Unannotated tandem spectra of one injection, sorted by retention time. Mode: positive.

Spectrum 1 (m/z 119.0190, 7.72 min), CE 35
53.5727/83%
69.0702/93%
70.7265/82%
72.0811/100%
87.0806/90%
92.7988/69%
96.7058/89%
98.3300/75%
115.3843/68%

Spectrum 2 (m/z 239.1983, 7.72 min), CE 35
57.0777/10%
80.9634/9%
81.0703/10%
85.0563/10%
133.0821/12%
154.1778/10%
195.8970/10%
210.8537/9%
235.0726/10%
239.1991/100%

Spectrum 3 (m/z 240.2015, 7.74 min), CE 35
51.3824/44%
54.6266/45%
64.6671/51%
73.6237/44%
75.0973/46%
77.3510/43%
78.6010/48%
88.4989/50%
238.4511/44%
240.2022/100%

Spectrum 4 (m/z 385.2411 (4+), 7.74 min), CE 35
69.0701/7%
72.0810/9%
72.8753/6%
84.0811/13%
86.0969/100%
87.1000/7%
129.1026/22%
174.7910/8%
175.2721/7%
199.1810/7%
414.2601/8%
414.7587/7%
437.9326/36%
438.2661/39%
438.6013/8%
475.6254/30%
475.9593/35%
476.2970/9%
514.3156/8%
621.3773/9%
673.5562/7%
1013.9656/7%

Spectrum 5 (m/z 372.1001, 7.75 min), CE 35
63.9952/10%
73.0472/100%
73.0494/15%
74.0467/12%
85.0567/8%
91.0579/82%
92.0612/14%
111.0446/10%
129.0545/10%
129.8734/10%
163.9550/8%
269.9794/20%
285.0114/42%
286.0106/56%
329.8707/11%
356.0723/61%

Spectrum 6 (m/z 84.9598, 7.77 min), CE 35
59.2316/82%
69.5503/89%
71.1320/92%
74.1118/100%

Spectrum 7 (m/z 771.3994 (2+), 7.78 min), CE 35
52.4707/18%
59.3146/18%
72.0810/22%
86.0968/54%
127.3062/19%
173.5363/33%
185.1656/34%
216.0979/18%
227.5676/19%
276.7586/18%
282.1229/18%
294.2518/18%
444.2959/43%
614.1313/19%
657.4000/19%
739.4217/18%
761.2031/18%
771.4045/100%
991.5177/19%
1119.3073/19%
1221.1753/20%
1244.0986/19%

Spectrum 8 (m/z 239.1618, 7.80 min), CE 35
50.9506/37%
61.8845/26%
129.9119/32%
137.0276/35%
159.8472/36%
181.9960/38%
196.9136/32%
239.1622/100%

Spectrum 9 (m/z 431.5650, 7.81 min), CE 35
70.0654/46%
72.0810/41%
80.9482/27%
84.0811/63%
86.0968/91%
125.8703/30%
129.1027/56%
136.0623/100%
137.0928/31%
152.1600/28%
265.9575/31%
425.8598/29%

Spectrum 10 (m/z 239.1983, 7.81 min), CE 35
56.0494/8%
62.0482/9%
77.0462/11%
239.1988/100%

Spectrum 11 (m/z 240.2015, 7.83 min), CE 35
90.9393/64%
100.1192/66%
145.9910/69%
181.0785/79%
240.2026/100%

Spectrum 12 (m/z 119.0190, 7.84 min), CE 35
52.1289/65%
69.0703/100%
70.9870/67%
72.0811/76%
73.2319/77%
76.5097/87%
80.1940/73%
84.8595/73%
94.4323/70%

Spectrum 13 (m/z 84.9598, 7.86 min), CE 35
54.5403/74%
59.2363/85%
65.1771/100%

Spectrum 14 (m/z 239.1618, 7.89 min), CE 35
56.0231/22%
150.8264/23%
180.0752/25%
206.9486/24%
239.1624/100%

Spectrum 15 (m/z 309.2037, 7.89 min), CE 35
80.9482/18%
98.8907/8%
130.9899/8%
286.8183/10%
303.8018/11%
309.2047/100%

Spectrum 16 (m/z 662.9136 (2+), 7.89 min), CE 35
50.4107/2%
72.0810/3%
84.0810/8%
86.0969/36%
129.1030/10%
199.1812/19%
227.1763/10%
239.8625/2%
244.1665/3%
258.1092/6%
301.1880/6%
414.2737/2%
499.3286/3%
515.3234/4%
549.8334/3%
550.3333/4%
594.2758/2%
606.8771/3%
614.3884/4%
662.9166/100%
742.4858/4%
1182.3535/2%

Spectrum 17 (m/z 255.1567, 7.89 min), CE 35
53.0048/5%
55.0545/6%
57.0702/9%
69.0032/5%
69.0702/16%
71.0858/5%
80.9485/5%
83.0859/8%
93.0701/7%
95.0860/7%
178.0366/4%
179.2046/5%
188.8839/4%
241.0755/6%
255.1578/100%

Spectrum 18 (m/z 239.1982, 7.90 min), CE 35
51.4538/7%
56.6204/8%
56.6943/7%
68.4289/7%
70.7814/7%
72.6246/8%
77.2639/7%
82.4408/8%
86.6630/8%
100.5813/8%
136.4810/8%
173.5342/19%
239.1990/100%

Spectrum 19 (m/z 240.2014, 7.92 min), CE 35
80.9759/56%
81.9514/54%
236.1260/55%
240.2024/100%

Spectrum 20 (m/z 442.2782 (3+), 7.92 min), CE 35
69.0701/5%
70.0654/10%
72.0811/5%
84.0810/15%
86.0969/100%
87.1000/6%
129.1026/11%
157.1340/5%
187.0719/10%
199.1812/22%
227.1758/5%
244.1670/5%
258.1090/5%
300.1563/7%
301.1881/7%
456.7991/6%
549.8314/43%
550.3325/37%
550.8343/9%
606.3740/35%
606.8746/25%
607.3790/6%

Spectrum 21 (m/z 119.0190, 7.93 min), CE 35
69.0703/100%
77.0925/60%
79.9348/53%
81.0855/54%
87.9400/66%

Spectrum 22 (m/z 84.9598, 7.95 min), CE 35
56.9649/100%
64.7161/76%
66.9480/79%
70.2931/85%
77.3977/68%
77.6086/88%

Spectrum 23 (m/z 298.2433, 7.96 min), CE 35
73.0135/6%
124.1063/7%
129.1486/8%
270.0986/8%
298.2447/100%

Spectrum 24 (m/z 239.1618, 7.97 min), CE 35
95.0859/25%
179.9913/23%
239.1627/100%

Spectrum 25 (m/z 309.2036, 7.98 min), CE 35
79.8953/8%
80.9479/13%
107.9671/12%
166.9136/10%
191.8624/10%
195.8988/9%
203.1961/9%
237.8394/9%
260.7315/9%
309.2052/100%

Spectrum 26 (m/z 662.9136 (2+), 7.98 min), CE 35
64.3982/4%
70.0655/4%
71.4864/4%
84.0810/8%
86.0969/44%
86.8880/4%
88.6232/4%
91.3535/4%
114.9535/4%
129.1026/7%
199.1812/15%
214.1785/5%
254.2341/5%
258.1094/5%
284.0893/4%
371.1942/4%
614.3925/5%
662.9165/100%
742.4874/4%
930.6467/4%
1200.1123/4%
1243.3756/4%

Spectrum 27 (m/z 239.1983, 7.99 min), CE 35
144.0385/7%
180.9807/6%
239.1992/100%

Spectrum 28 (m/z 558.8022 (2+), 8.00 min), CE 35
70.0654/7%
86.0969/100%
102.0553/7%
104.0532/6%
129.1029/7%
130.0865/9%
143.1181/7%
147.1131/8%
199.1082/5%
215.1399/40%
216.1431/6%
243.1351/53%
244.1380/7%
248.1613/8%
302.1554/5%
345.2145/34%
437.7399/6%
460.2421/9%
558.8041/16%
573.3259/13%
743.4339/13%
874.4736/15%

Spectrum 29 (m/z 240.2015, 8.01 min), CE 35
70.9655/50%
76.8944/53%
79.9313/40%
83.0577/52%
140.1783/49%
142.9874/49%
202.7603/57%
240.2027/100%

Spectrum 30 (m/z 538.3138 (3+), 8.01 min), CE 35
56.8021/24%
70.0654/61%
71.5667/18%
85.2124/21%
86.0969/100%
87.0557/41%
126.2971/17%
143.1186/86%
171.1133/31%
285.1564/30%
349.1509/18%
402.9771/18%
432.5319/20%
434.2980/17%
546.0915/20%
608.3542/78%
608.8558/70%
721.9144/49%
732.0516/18%
1246.3167/20%
1339.0693/19%
1496.1521/20%

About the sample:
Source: Vibrio cholerae
MS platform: Thermo Fusion Orbitrap
Material: bacterial cells
Method: rp pos
Strain: N16961 background
Run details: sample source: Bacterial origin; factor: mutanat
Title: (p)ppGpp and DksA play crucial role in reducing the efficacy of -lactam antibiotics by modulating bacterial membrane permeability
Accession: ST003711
